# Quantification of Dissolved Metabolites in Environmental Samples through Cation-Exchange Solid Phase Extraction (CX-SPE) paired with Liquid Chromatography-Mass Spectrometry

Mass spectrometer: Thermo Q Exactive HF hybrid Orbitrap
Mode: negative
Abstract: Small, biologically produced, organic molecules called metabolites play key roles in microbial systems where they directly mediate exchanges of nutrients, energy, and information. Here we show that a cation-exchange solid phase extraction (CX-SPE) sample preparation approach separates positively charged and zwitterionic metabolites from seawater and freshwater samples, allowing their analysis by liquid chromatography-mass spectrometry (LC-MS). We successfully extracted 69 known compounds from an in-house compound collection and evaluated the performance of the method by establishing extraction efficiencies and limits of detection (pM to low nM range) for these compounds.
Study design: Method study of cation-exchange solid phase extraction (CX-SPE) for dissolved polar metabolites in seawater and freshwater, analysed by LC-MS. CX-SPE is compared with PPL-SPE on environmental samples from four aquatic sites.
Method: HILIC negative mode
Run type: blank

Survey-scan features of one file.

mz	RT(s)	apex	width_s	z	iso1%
232.991	765	4.4e4	11	-	-
61.996	766	2.7e5	4	-	-
226.994	766	6.5e4	20	-	-
170.009	766	6.4e4	13	-	-
119.946	769	7.3e4	50	-	-
212.019	769	7.0e4	13	-	-
227.086	769	6.3e4	39	-	-
61.036	769	5.3e4	83	-	-
61.010	769	3.9e4	26	-	-
175.024	771	9.6e4	22	-	-
154.976	771	8.5e4	12	-	-
212.133	771	6.2e4	36	-	-
122.024	771	4.1e4	38	-	-
96.987	771	4.0e4	79	-	-
61.027	772	6.2e4	35	-	-
119.024	775	1.0e5	43	-	-
210.079	775	8.6e4	34	-	-
101.023	775	7.7e4	149	-	-
237.089	775	5.6e4	16	-	-
122.035	776	2.8e5	8	-	-
61.116	777	1.6e5	9	-	-
156.056	777	7.0e4	14	-	-
182.009	777	5.7e4	20	-	-
118.951	777	5.5e4	107	-	-
417.976	777	5.4e4	36	-	-
229.084	777	4.7e4	5	-	-
180.077	777	4.5e4	12	-	-
141.066	777	4.5e4	15	-	-
93.045	777	4.4e4	15	-	-
84.044	777	4.4e4	45	-	-
188.094	777	4.3e4	17	-	-
94.924	777	4.0e4	31	-	-
79.029	777	3.9e4	15	-	-
155.035	778	4.8e4	8	-	-
114.935	779	1.0e5	11	-	-
135.056	779	9.4e4	18	-	-
212.131	779	6.8e4	40	-	-
164.035	779	4.1e4	118	-	-
169.051	780	4.4e4	22	-	-
101.980	781	4.6e4	86	-	-
61.004	781	4.2e4	9	-	-
61.997	782	2.8e5	4	-	-
146.965	782	2.0e5	91	-	-
145.014	782	5.8e4	17	-	-
191.019	782	5.2e4	14	-	-
95.060	783	5.5e4	18	-	-
243.100	783	4.6e4	87	-	-
122.035	784	2.7e5	10	-	-
121.040	784	1.5e5	51	-	-
137.046	784	4.5e4	12	-	-
199.073	784	4.3e4	81	-	-
154.062	784	4.1e4	26	-	-
187.098	784	4.1e4	68	-	-
211.074	784	3.9e4	36	-	-
217.073	784	3.9e4	22	-	-
141.030	784	3.9e4	28	-	-
108.019	785	1.6e5	17	-	-
94.004	785	6.2e4	15	-	-
104.024	785	5.3e4	17	-	-
61.017	786	1.1e5	8	-	-
268.925	786	1.0e5	86	-	-
125.899	786	7.1e4	83	-	-
246.057	786	5.7e4	62	-	-
61.001	787	2.6e5	10	-	-
381.204	788	4.5e4	26	-	-
90.970	790	1.2e5	116	-	-
138.940	790	4.1e4	126	-	-
122.035	791	2.3e5	6	-	-
61.116	791	1.6e5	14	-	-
400.869	791	1.6e5	88	-	-
163.024	791	1.1e5	35	-	-
78.918	791	6.2e4	112	-	-
139.006	792	1.3e5	26	-	-
162.030	792	4.4e4	23	-	-
216.993	792	4.0e4	10	-	-
194.906	795	2.5e5	6	-	-
117.928	795	6.8e4	5	-	-
257.940	795	4.4e4	26	-	-
111.055	796	1.6e5	23	-	-
92.927	796	4.7e4	58	-	-
137.940	797	2.3e5	172	-	-
141.000	797	1.3e5	43	-	-
145.983	797	5.0e4	73	-	-
255.100	797	4.0e4	15	-	-
144.975	798	1.6e5	228	-	-
61.027	799	5.2e4	17	-	-
456.835	799	3.9e4	18	-	-
115.003	799	1.9e5	35	-	-
76.987	799	3.9e4	10	-	-
80.916	800	8.1e4	149	-	-
124.001	800	4.4e4	47	-	-
114.935	801	1.0e5	12	-	-
181.014	801	6.9e4	20	-	-
227.093	801	5.4e4	11	-	-
140.071	801	3.9e4	61	-	-
216.981	802	6.2e4	15	-	-
107.986	804	7.0e4	16	-	-
114.935	805	1.3e5	9	-	-
377.984	806	6.9e4	81	-	-
230.105	810	4.6e4	48	-	-
79.029	810	4.4e4	21	-	-
92.032	810	4.1e4	28	-	-
93.017	810	3.9e4	35	-	-
440.861	811	7.4e4	53	-	-
204.913	812	1.0e5	92	-	-
235.122	815	5.1e4	19	-	-
152.986	816	1.2e5	15	-	-
176.046	817	4.0e4	63	-	-
334.897	818	2.2e5	86	-	-
89.023	818	8.3e4	49	-	-
76.003	818	5.7e4	43	-	-
76.987	818	4.9e4	10	-	-
286.891	818	4.3e4	41	-	-
294.904	819	3.1e5	89	-	-
61.001	819	2.9e5	22	-	-
416.843	819	6.2e4	89	-	-
176.082	819	4.3e4	21	-	-
196.062	820	5.1e4	14	-	-
158.035	820	4.5e4	37	-	-
180.077	820	4.0e4	28	-	-
232.084	820	4.0e4	18	-	-
141.000	821	1.3e5	28	-	-
139.006	821	1.1e5	8	-	-
61.004	821	5.4e4	22	-	-
137.046	821	4.3e4	56	-	-
246.898	822	6.1e4	15	-	-
114.935	823	1.0e5	13	-	-
215.002	823	9.7e4	11	-	-
61.996	824	2.4e5	7	-	-
61.027	824	7.1e4	30	-	-
170.004	824	4.6e4	15	-	-
339.201	824	4.2e4	58	-	-
139.006	825	1.2e5	31	-	-
244.906	825	1.0e5	93	-	-
138.977	830	8.9e4	13	-	-
281.052	830	5.9e4	19	-	-
183.491	830	4.3e4	15	-	-
116.939	830	4.2e4	19	-	-
99.988	831	1.7e5	17	-	-
212.017	831	7.1e4	24	-	-
98.966	831	4.0e4	31	-	-
114.935	832	9.3e4	14	-	-
310.878	832	8.4e4	88	-	-
169.051	832	5.4e4	7	-	-
506.832	833	5.1e4	18	-	-
212.131	835	7.0e4	22	-	-
350.870	836	7.1e4	35	-	-
166.957	837	1.6e5	234	-	-
110.939	837	7.4e4	37	-	-
61.017	838	9.5e4	4	-	-
61.116	839	1.4e5	15	-	-
87.008	839	1.0e5	128	-	-
101.060	840	1.7e5	206	-	-
141.000	840	1.3e5	37	-	-
212.018	840	7.1e4	9	-	-
127.039	840	4.0e4	11	-	-
98.966	840	3.9e4	15	-	-
61.002	841	1.7e5	7	-	-
76.987	841	4.5e4	23	-	-
122.035	842	2.6e5	8	-	-
160.051	842	9.2e4	10	-	-
126.030	842	4.5e4	39	-	-
114.935	843	9.6e4	9	-	-
177.981	843	4.5e4	13	-	-
330.871	843	4.3e4	32	-	-
116.034	843	4.2e4	55	-	-
136.942	845	1.3e5	33	-	-
264.899	845	5.1e4	40	-	-
178.934	847	4.2e4	89	-	-
212.131	849	6.6e4	34	-	-
212.133	850	5.6e4	22	-	-
148.952	852	1.1e5	46	-	-
100.490	852	9.1e4	4	-	-
61.036	854	6.2e4	11	-	-
78.958	854	4.2e4	69	-	-
122.035	855	2.5e5	14	-	-
118.998	855	1.5e5	27	-	-
196.063	855	5.4e4	5	-	-
215.010	855	4.5e4	45	-	-
79.956	856	2.6e5	6	-	-
212.016	856	5.5e4	32	-	-
116.959	857	6.7e4	119	-	-
364.900	857	4.4e4	20	-	-
434.898	858	9.3e4	15	-	-
168.981	858	8.4e4	10	-	-
468.926	858	7.5e4	11	-	-
61.027	858	6.8e4	22	-	-
285.965	858	6.5e4	15	-	-
223.972	858	5.2e4	12	-	-
320.936	858	4.7e4	17	-	-
375.953	858	4.7e4	12	-	-
171.983	859	2.5e5	17	-	-
100.986	859	2.1e5	15	-	-
424.963	859	1.6e5	10	-	-
61.017	859	1.3e5	13	-	-
452.930	859	9.7e4	10	-	-
446.945	859	5.8e4	14	-	-
222.008	859	5.6e4	8	-	-
328.933	860	2.5e5	15	-	-
149.008	860	2.1e5	34	-	-
